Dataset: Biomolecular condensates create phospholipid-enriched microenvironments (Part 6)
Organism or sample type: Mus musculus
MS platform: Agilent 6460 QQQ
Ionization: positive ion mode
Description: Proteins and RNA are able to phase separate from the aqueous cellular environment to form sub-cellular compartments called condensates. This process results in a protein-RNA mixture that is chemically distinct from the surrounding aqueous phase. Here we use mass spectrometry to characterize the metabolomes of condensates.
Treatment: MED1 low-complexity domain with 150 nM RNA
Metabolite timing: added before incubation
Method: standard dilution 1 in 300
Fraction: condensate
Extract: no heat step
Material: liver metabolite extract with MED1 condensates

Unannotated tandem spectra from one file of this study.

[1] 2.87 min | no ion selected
strong (>30%): 627.5000

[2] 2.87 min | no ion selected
strong (>30%): 649.5000

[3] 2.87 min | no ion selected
strong (>30%): 623.5000

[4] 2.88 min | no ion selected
strong (>30%): 570.6000

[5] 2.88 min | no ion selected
strong (>30%): 603.5000

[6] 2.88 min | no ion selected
strong (>30%): 184.1000

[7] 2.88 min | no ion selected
strong (>30%): 575.5000

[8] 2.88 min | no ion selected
strong (>30%): 346.3000

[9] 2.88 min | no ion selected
strong (>30%): 184.1000

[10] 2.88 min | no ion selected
strong (>30%): 184.1000

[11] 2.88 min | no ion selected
strong (>30%): 184.1000

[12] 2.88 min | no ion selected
strong (>30%): 184.1000
